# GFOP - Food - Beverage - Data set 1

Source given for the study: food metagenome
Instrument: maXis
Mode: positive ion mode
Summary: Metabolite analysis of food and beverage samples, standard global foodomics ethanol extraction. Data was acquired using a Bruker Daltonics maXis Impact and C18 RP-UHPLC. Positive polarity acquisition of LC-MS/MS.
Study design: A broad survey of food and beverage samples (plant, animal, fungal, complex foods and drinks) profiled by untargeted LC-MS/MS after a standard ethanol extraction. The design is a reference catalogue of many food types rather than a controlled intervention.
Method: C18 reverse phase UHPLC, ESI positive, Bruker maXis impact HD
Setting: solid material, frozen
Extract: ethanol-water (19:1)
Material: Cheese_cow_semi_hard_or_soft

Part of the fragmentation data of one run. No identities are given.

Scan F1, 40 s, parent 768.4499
147.0755	6
244.1281	44
266.1237	5
488.8031	8
519.3132	6
590.3472	6
632.8916	6
633.3874	8
646.8898	28
647.3900	20
647.8894	10
746.4719	5
759.9423	5
768.4512	100

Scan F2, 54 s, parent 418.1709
72.0813	7
84.0795	16
110.0702	48
156.0744	100
197.0910	9
199.0708	9
231.1217	9
240.0949	8
269.1607	12
284.0836	6
285.1188	10
296.0872	10
326.1819	6
410.2057	7

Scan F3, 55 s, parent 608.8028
84.0810	66
129.1017	73
217.0808	22
240.1345	15
257.1974	20
258.1451	17
276.1320	18
328.1090	26
492.2074	19
551.3026	16
559.8139	96
560.3152	74
560.8149	22
608.8033	100

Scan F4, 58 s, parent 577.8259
110.0709	53
147.0749	30
183.1476	7
227.1014	9
231.1205	8
235.1178	20
244.1279	100
245.1306	10
266.1234	7
330.1910	14
458.2862	11
509.2955	9
568.8201	7
577.8240	28

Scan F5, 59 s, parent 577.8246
110.0707	51
129.1017	6
147.0753	27
227.1017	9
231.1225	9
235.1172	20
244.1281	100
245.1315	14
266.1236	6
330.1909	15
436.2287	7
442.2668	7
458.2861	11
577.8257	28

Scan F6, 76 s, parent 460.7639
72.0809	12
116.0689	8
120.0796	41
129.1021	33
132.1003	11
133.0617	5
185.1624	9
186.1221	18
219.1508	6
229.1533	15
231.1692	100
232.1705	10
240.1339	16
411.7326	9

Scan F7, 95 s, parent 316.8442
84.0806	19
104.0535	7
110.0694	4
129.1017	100
133.0307	8
149.0586	4
150.0564	12
155.1161	4
173.0924	6
198.1239	3
205.0965	4
216.1334	6
228.1652	4
297.1928	4

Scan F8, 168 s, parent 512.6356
70.0665	21
110.0716	48
129.1010	28
147.0749	69
183.1481	15
227.1009	31
231.1221	67
244.1282	100
246.1628	28
254.1631	18
266.1216	20
365.2273	17
474.2903	23
491.3208	42

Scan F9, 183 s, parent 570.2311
110.0707	72
113.0695	22
150.0566	23
237.0889	22
270.1076	15
389.2017	37
389.7050	21
403.2004	20
446.7161	18
512.2418	22
521.2437	100
521.7447	58
522.2417	22
555.2526	33

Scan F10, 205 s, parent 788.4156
157.1113	2
204.0854	2
227.1006	1
241.1281	5
274.0892	5
511.2506	2
528.2651	2
529.2663	1
658.2875	2
675.3360	6
676.3304	3
771.3875	5
772.3860	3
788.4158	100

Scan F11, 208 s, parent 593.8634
86.0970	22
129.1009	19
131.1167	28
208.0962	9
225.1232	12
226.1535	22
230.1484	15
242.1487	25
279.1325	100
280.1355	14
455.2955	12
536.3527	12
554.3671	19
593.8606	10

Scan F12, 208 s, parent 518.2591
70.0659	9
127.0855	10
136.0749	10
142.0852	23
157.0965	10
187.1066	100
188.1093	11
217.0802	10
356.1551	18
359.6977	10
373.1825	8
411.2106	42
411.7112	23
453.2081	9

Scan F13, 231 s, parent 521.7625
70.0660	15
110.0704	48
120.0786	23
136.0747	100
155.0796	25
183.1481	17
217.1321	58
233.1258	25
261.1238	20
270.1183	57
317.6659	15
337.2233	28
365.2144	16
474.2824	16

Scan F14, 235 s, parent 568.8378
70.0656	9
129.1007	16
133.0584	9
198.1241	8
213.0861	21
226.1172	43
227.1226	7
230.1125	100
231.1139	11
326.2077	10
339.2014	18
468.2448	36
469.2473	9
553.3338	6

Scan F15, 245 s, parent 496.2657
70.0660	22
120.0797	49
129.1013	25
141.1009	53
169.0960	36
199.1071	47
204.1324	43
217.1325	59
227.1013	100
245.1257	23
326.1702	39
351.2027	44
374.1700	16
450.2718	17

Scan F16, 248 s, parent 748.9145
229.1531	41
230.1545	5
326.2064	100
327.2086	23
340.1599	7
405.2197	4
453.2416	4
519.2625	4
529.7717	6
530.2686	4
691.3819	3
701.3738	4
719.3810	14
720.3876	5

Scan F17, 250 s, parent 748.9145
110.0708	3
226.1173	4
229.1534	36
230.1566	5
243.1317	4
326.2060	100
327.2105	23
328.2117	3
340.1602	4
405.2256	5
529.7745	4
719.3854	14
720.3859	5

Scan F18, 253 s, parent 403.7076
70.0661	20
120.0797	100
121.0825	8
141.1011	13
148.0601	5
169.0953	16
217.1331	22
219.1476	52
220.1509	8
227.1003	6
245.1133	36
247.1432	25
300.1691	6
318.1802	7

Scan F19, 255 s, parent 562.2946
70.0668	16
120.0794	33
129.1015	29
169.1318	10
197.1273	9
217.1316	12
226.1541	29
263.1378	100
264.1402	15
326.1707	9
373.2226	11
389.2184	19
536.2843	26
537.2867	12

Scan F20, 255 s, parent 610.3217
70.0665	21
120.0794	18
129.1008	42
143.1169	23
186.1216	17
217.1322	100
218.1338	16
226.1533	50
227.1011	29
245.1279	37
263.1373	84
326.1707	37
403.2050	16
525.2692	17

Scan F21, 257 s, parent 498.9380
70.0669	11
120.0799	100
121.0810	10
129.1016	31
141.1002	15
169.0962	14
186.1226	13
199.1059	10
217.1326	20
219.1476	33
227.1008	18
245.1262	10
247.1435	12
326.1692	8

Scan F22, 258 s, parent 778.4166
136.0749	80
169.1325	25
181.0959	51
197.1279	22
258.1058	14
275.1017	19
292.1282	100
293.1301	18
421.1716	64
422.1758	14
568.3361	23
568.8359	18
769.4358	20
778.4171	46

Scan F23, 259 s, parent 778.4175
136.0746	79
169.1328	24
181.0966	53
197.1266	22
258.1072	20
264.1334	13
275.1006	19
292.1283	100
293.1332	16
421.1705	60
568.3347	22
568.8356	17
769.4323	20
778.4185	36

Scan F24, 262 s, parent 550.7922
133.0608	14
136.0751	31
155.0814	26
183.1469	19
213.0889	20
217.1332	30
230.1129	100
235.1417	20
245.1269	19
252.1314	13
263.1398	15
337.2230	44
338.2236	10
365.2185	26

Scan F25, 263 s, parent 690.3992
70.0658	6
116.0687	6
120.0795	3
183.1475	12
211.1427	10
213.1224	100
214.1263	14
308.1960	4
478.2661	4
633.8577	34
634.3582	24
634.8586	9
638.3563	4
690.3994	9

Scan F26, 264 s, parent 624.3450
86.0965	6
183.1116	11
201.1224	36
202.1252	4
211.1065	4
228.1332	5
229.1174	12
244.0916	6
322.1872	5
435.2705	4
477.9883	4
540.0051	13
558.0160	4
622.0286	100

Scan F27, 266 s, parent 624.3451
201.1227	5
477.9881	5
540.0057	12
558.0167	5
622.0289	100

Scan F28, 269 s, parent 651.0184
70.0664	8
120.0801	100
129.1004	14
141.1011	15
169.0960	19
186.1228	8
199.1067	17
217.1326	29
219.1479	85
220.1520	12
227.1014	35
245.1272	20
247.1427	35
326.1694	16

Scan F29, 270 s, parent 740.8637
70.0659	7
166.0852	13
167.0809	8
185.0914	13
217.1329	27
226.1543	22
233.0942	24
245.1250	9
261.0910	8
263.1382	100
264.1411	17
610.8198	10
714.3773	12
715.3835	7

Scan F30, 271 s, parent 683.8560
120.0801	62
129.1009	17
169.0956	18
217.1324	35
219.1480	100
220.1509	17
227.1021	29
245.1270	23
247.1429	68
318.1800	18
326.1694	30
480.2453	18
525.2682	21
560.7875	19

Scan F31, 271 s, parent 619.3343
120.0798	76
204.1337	15
217.1325	38
219.1481	100
220.1520	15
227.1015	38
245.1266	21
247.1428	63
326.1699	35
351.2021	27
460.7472	14
477.9886	25
540.0051	66
558.0159	21

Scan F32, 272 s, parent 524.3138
86.0964	10
119.0484	5
136.0743	100
137.0777	10
240.0971	7
249.1584	28
253.1633	4
258.1059	10
271.1762	7
277.1540	7
288.2025	8
371.1914	7
401.2888	9
514.3715	8

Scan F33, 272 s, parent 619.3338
120.0800	51
185.1648	20
217.1324	24
219.1481	60
227.1013	25
247.1425	37
326.1692	22
393.9685	19
413.9769	16
455.9870	17
475.9932	21
477.9894	36
540.0049	100
558.0168	35

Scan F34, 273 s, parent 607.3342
133.0591	9
136.0751	17
155.0793	14
183.1483	15
185.1637	17
213.0854	14
213.1582	16
217.1314	12
230.1119	100
231.1157	10
245.1268	12
252.1327	9
337.2235	33
365.2156	20

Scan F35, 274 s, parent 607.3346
133.0607	10
136.0747	20
155.0809	20
183.1489	18
185.1623	20
213.0888	19
213.1596	18
217.1323	14
230.1126	100
231.1142	12
252.1338	12
337.2216	33
365.2190	18
399.2030	11

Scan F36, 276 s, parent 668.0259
120.0775	10
136.0746	13
217.1324	16
229.1524	26
245.1295	14
261.1207	9
279.1681	9
326.2079	33
327.2073	11
376.2206	24
473.2747	100
474.2777	20
622.0289	25
625.3165	11

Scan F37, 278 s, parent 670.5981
120.0790	10
136.0757	17
199.1080	9
217.1337	11
229.1541	21
245.1267	16
279.1686	10
298.1735	13
326.2067	21
340.1612	12
376.2252	19
473.2748	100
474.2800	28
622.0243	18

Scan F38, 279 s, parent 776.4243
197.1268	14
230.1124	20
245.1119	100
246.1145	14
296.1956	20
331.1603	17
342.1791	10
455.2655	17
583.3236	38
584.3248	14
626.3502	12
707.4081	11
725.4180	22
726.4231	12

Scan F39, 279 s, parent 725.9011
197.1275	10
230.1129	8
245.1114	100
246.1158	15
296.1964	18
342.1798	12
395.2663	9
409.2097	8
455.2631	13
525.3033	11
583.3251	25
584.3282	8
606.3618	9
624.3707	12

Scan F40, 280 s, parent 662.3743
199.1061	8
245.1125	100
246.1150	13
296.1964	8
297.1866	7
298.1754	20
342.1803	14
369.2493	6
397.2440	28
455.2643	13
496.3129	24
497.3153	7
583.3239	23
584.3264	7

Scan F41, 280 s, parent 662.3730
197.1275	7
199.1062	7
245.1124	100
246.1157	12
296.1955	8
297.1870	8
298.1755	24
342.1810	15
397.2438	27
427.2689	7
455.2650	14
496.3127	24
497.3166	8
583.3238	18

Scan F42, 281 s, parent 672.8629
70.0662	14
169.1328	37
171.1117	44
197.1275	41
199.1064	54
245.1121	100
296.1965	43
298.1754	92
299.1777	19
369.2508	14
397.2451	64
398.2482	15
496.3127	38
672.8629	21

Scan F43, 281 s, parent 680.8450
169.1329	12
199.1065	11
402.2121	11
458.7576	16
522.7822	29
523.2841	15
536.7802	11
594.3134	15
630.3206	26
630.8235	11
658.8304	100
659.3315	81
659.8337	27
680.8427	93

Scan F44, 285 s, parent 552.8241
86.0964	24
136.0745	100
193.0956	100
194.0990	13
215.1383	12
221.0905	30
240.0968	9
243.1325	11
258.1068	16
271.1750	13
288.2021	19
371.1910	16
401.2871	21
514.3711	18

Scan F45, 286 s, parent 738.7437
136.0750	16
183.1477	9
185.1629	18
211.1428	12
213.1591	16
217.1323	9
229.1535	58
230.1567	8
245.1278	9
326.2066	100
327.2108	18
340.1612	18
441.3067	10
700.8592	7

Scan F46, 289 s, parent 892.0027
136.0743	65
169.1326	18
181.0960	37
197.1276	22
211.1443	19
275.1023	17
292.1277	100
293.1326	17
342.2379	42
421.1714	64
681.4176	27
681.9205	23
730.3754	18
892.0029	69

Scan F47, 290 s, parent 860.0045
169.1322	63
197.1273	49
230.1120	67
231.1692	36
240.0968	31
258.1073	74
437.2031	32
441.3064	36
615.8698	36
730.9529	49
731.4541	45
850.4973	42
851.0000	41
860.0052	100

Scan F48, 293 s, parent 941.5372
136.0744	44
181.0960	27
197.1275	14
231.1690	14
292.1282	79
293.1310	14
421.1711	62
441.3056	26
730.3766	19
730.9528	18
731.4532	17
825.9554	17
826.4553	16
941.5374	100

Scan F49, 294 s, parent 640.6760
70.0659	5
86.0965	4
119.0484	7
136.0745	100
137.0764	11
147.0421	5
169.1317	11
181.0970	32
182.0986	6
197.1248	6
264.1328	5
275.0988	7
292.1290	20
421.1713	4

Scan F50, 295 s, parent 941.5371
136.0748	57
181.0959	34
197.1272	19
211.1430	18
231.1694	18
275.1027	17
292.1279	100
421.1713	72
441.3063	31
730.3779	24
730.9528	20
731.4558	17
826.4557	17
941.5358	93

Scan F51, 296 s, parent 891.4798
227.1008	77
230.1127	48
296.1954	42
326.1691	45
331.1603	35
395.2639	24
455.2646	28
475.2212	86
583.3237	75
584.3258	29
626.3498	40
707.4111	32
725.4197	100
726.4203	34

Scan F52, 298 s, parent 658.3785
70.0658	11
120.0795	11
169.1322	10
211.1441	15
217.1309	19
245.1129	100
246.1160	11
342.1807	32
358.2127	10
427.2685	10
455.2652	33
472.2894	12
583.3229	37
584.3242	16

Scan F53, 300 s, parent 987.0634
245.1127	100
246.1145	12
342.1805	15
355.1604	9
356.1461	6
373.1729	8
455.2654	14
472.2924	6
583.3234	41
584.3294	14
638.3516	7
751.4373	7
827.4316	27
828.4338	14

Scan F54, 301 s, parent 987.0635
245.1123	100
246.1172	12
341.1819	8
342.1821	13
355.1579	9
373.1694	7
455.2657	12
472.2885	10
583.3235	38
584.3294	15
638.3510	9
751.4367	9
827.4288	25
828.4341	11

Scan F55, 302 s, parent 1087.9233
227.1019	38
229.1536	11
249.1240	12
296.1956	11
326.1770	24
326.2067	100
327.2039	12
340.1608	14
475.2216	66
476.2290	14
583.3236	32
620.3445	11
638.3493	11
1032.6138	16

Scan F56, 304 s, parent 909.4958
129.0994	15
136.0742	36
197.1272	21
217.1320	28
226.1181	24
245.1134	100
246.1183	16
296.1942	32
340.1589	24
342.1820	20
455.2633	24
583.3228	49
638.3575	20
827.4409	16

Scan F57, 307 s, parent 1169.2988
199.1075	13
227.0994	47
326.1703	50
341.1816	23
342.1804	20
475.2208	100
476.2240	22
583.3249	63
584.3276	31
638.3480	17
651.8318	12
708.3757	14
1057.5367	19
1058.5361	12

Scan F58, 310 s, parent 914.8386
226.1176	27
227.1013	74
326.1703	51
340.1600	46
342.1797	30
453.2463	51
455.2628	34
475.2221	100
476.2243	27
583.3236	99
584.3252	33
635.3517	27
638.3492	37
653.3619	85

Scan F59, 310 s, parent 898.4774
183.1482	14
211.1432	18
226.1161	34
227.1020	16
243.1081	20
340.1603	53
425.2504	32
453.2450	93
454.2468	29
475.2231	21
538.3348	38
566.3298	68
567.3323	26
898.4766	100

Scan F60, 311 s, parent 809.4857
120.0807	4
211.1417	4
217.1316	6
245.1271	9
279.1684	5
342.1813	6
360.1924	4
376.2222	16
377.2250	4
473.2751	100
474.2774	33
475.2799	6
638.3500	5
751.4364	9

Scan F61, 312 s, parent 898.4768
183.1482	19
211.1429	17
226.1172	42
227.1022	22
339.2002	15
340.1602	63
425.2497	23
453.2445	100
454.2469	23
475.2230	25
538.3321	31
566.3301	69
567.3315	21
898.4740	71

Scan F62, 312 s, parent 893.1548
169.1322	26
197.1272	33
226.1166	27
227.1005	38
296.1955	31
340.1613	38
453.2454	72
475.2205	38
538.3347	35
540.2653	24
566.3302	100
567.3318	31
583.3237	25
638.3516	27

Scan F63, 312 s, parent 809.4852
120.0799	5
126.0536	4
217.1317	6
245.1264	6
279.1689	5
342.1803	7
360.1916	5
376.2227	17
473.2748	100
474.2784	34
475.2842	5
572.3438	4
638.3509	5
751.4351	8

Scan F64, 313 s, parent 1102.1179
227.1013	34
326.1698	36
342.1805	9
455.2644	14
475.2219	100
476.2255	24
477.2225	10
583.3240	37
584.3256	14
751.4331	11
1046.6263	11
1057.5394	35
1058.5421	19
1059.5453	9

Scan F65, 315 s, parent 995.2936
213.1587	36
227.1010	72
249.1249	26
296.1960	30
326.1709	49
342.1806	27
455.2632	30
475.2214	98
476.2239	25
583.3239	100
584.3267	35
638.3513	40
944.5089	27
945.0114	24

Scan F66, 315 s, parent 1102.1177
227.1008	36
326.1698	34
342.1796	10
455.2657	10
475.2217	100
476.2255	23
477.2217	9
583.3242	41
584.3264	14
603.2811	9
751.4344	12
1046.6274	10
1057.5399	38
1058.5381	19

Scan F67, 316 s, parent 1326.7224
227.1013	31
326.1702	30
455.2651	13
475.2219	100
476.2248	23
583.3239	54
584.3270	19
603.2798	8
638.3515	11
944.5083	12
945.0101	11
1032.6095	13
1057.5399	34
1058.5415	19

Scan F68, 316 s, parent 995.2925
136.0748	29
197.1272	27
213.1581	42
227.1017	78
249.1251	28
296.1958	35
326.1706	50
342.1802	32
455.2635	36
475.2212	97
583.3237	100
584.3260	36
638.3502	46
944.5087	28

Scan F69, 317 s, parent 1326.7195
227.1014	32
326.1696	32
455.2638	12
475.2212	100
476.2240	23
583.3227	57
584.3270	18
603.2835	10
638.3503	9
944.5068	11
945.0115	10
1032.6110	12
1057.5402	33
1058.5436	16

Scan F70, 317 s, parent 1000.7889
136.0739	80
185.1638	75
197.1260	30
213.1591	100
217.1307	42
227.1006	36
245.1275	32
326.1675	33
340.1599	62
376.2217	37
475.2208	75
583.3251	36
638.3499	30
945.0051	31

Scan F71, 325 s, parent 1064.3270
227.1017	58
249.1265	27
326.1702	40
340.1627	26
342.1793	28
412.2170	35
453.2467	35
455.2646	26
475.2204	100
529.2966	29
583.3231	87
638.3518	41
1032.6094	42
1057.5387	45

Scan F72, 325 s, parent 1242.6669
227.1016	39
326.1696	35
340.1596	20
475.2224	100
476.2226	29
583.3238	72
584.3260	19
638.3503	36
818.4310	21
818.9301	20
1032.6106	30
1057.5427	34
1058.5403	20
1183.6198	19

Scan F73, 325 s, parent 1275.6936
227.1015	33
326.1710	30
340.1608	11
455.2655	13
475.2219	100
476.2254	22
583.3237	58
584.3260	22
638.3511	26
871.4745	11
1032.6072	21
1033.6113	13
1057.5398	34
1058.5409	18

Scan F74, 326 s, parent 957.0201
199.1058	32
226.1170	46
227.1009	73
249.1234	32
326.1709	48
340.1618	86
342.1804	35
365.2167	32
453.2448	37
455.2657	38
475.2222	100
583.3246	94
638.3477	39
933.5406	35

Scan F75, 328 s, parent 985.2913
213.1580	27
227.1018	76
249.1257	30
326.1700	52
340.1596	61
342.1792	26
453.2450	42
455.2645	28
475.2209	100
476.2224	27
583.3239	98
584.3256	35
620.3411	26
638.3514	35

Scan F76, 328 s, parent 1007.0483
199.1062	24
201.1225	31
227.1012	52
249.1248	27
300.1913	50
326.1689	48
340.1601	51
453.2463	31
455.2643	35
475.2209	100
476.2245	25
583.3219	91
584.3265	33
638.3509	35

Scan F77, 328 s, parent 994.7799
136.0745	66
185.1640	46
213.1583	85
217.1318	39
226.1172	42
227.1008	90
245.1263	38
326.1702	49
340.1603	100
365.2171	44
376.2222	41
453.2453	45
475.2223	100
583.3240	63

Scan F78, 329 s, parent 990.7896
185.1621	34
213.1576	48
227.1013	90
326.1706	65
340.1616	76
365.2180	34
376.2221	38
453.2453	51
455.2619	33
475.2195	100
583.3222	71
584.3267	34
620.3400	33
984.5562	33

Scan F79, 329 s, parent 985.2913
226.1174	28
227.1012	71
249.1252	23
326.1699	38
340.1602	61
342.1790	26
365.2180	25
453.2432	32
455.2637	29
475.2213	100
583.3238	85
584.3284	26
620.3395	23
638.3488	30

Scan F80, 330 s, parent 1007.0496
201.1213	30
227.1012	65
249.1255	27
296.1974	24
300.1892	53
326.1690	48
340.1604	54
342.1821	26
453.2466	31
455.2650	29
475.2212	100
583.3239	92
584.3262	32
638.3528	40

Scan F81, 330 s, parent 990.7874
136.0739	44
213.1587	69
226.1160	50
227.1026	100
296.1973	38
326.1708	63
340.1609	91
365.2188	38
376.2230	49
453.2440	42
455.2633	37
475.2203	99
583.3265	82
638.3497	47

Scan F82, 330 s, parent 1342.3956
227.1009	27
300.1894	13
326.1712	29
455.2635	15
475.2214	100
476.2252	26
583.3223	60
584.3250	17
638.3481	23
908.4870	10
1032.6066	24
1033.6123	14
1057.5382	38
1058.5406	21

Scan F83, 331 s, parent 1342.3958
227.1015	41
300.1898	17
326.1713	33
455.2685	17
475.2227	100
476.2267	21
583.3231	62
584.3253	25
638.3514	30
968.5278	14
1032.6143	31
1033.6111	16
1057.5350	37
1058.5492	23

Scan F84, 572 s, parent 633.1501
223.0586	4
287.0081	4
357.0653	9
358.0585	4
633.1483	100

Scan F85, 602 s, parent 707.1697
356.0652	3
707.1707	100

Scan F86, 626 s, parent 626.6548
190.9036	14
331.9622	5
394.9771	5
456.9883	5
476.9870	5
540.0112	5
541.0170	9
542.0095	9
559.0209	8
560.0258	7
622.0345	6
623.0310	100
624.0332	66
625.0283	9

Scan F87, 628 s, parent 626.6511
80.9481	4
190.9001	24
331.9549	5
416.9768	4
477.0030	5
478.9893	8
541.0060	13
542.0063	6
559.0159	6
560.0331	4
623.0310	100
624.0342	59
625.0399	12

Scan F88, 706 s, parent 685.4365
158.9629	1
685.4361	100

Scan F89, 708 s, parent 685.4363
670.7900	1
685.4359	100

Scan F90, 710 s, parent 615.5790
135.0053	2
615.5802	100

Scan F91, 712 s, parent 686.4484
158.9639	5
226.9521	6
615.5750	5
670.7908	7
671.4551	5
686.4477	100

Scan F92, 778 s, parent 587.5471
587.4055	5
587.5474	100

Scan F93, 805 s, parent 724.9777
582.0139	11
602.0159	5
681.9545	15
683.9550	6
701.9595	100
702.9626	16
703.9600	37
704.9634	8
711.9565	31
712.9619	5
713.9520	14
724.9691	6

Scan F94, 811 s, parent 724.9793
561.0021	5
582.0092	7
622.0335	9
681.9603	13
701.9601	100
702.9638	12
703.9624	35
704.9603	9
711.9535	45
712.9562	7
713.9495	14
724.9750	7
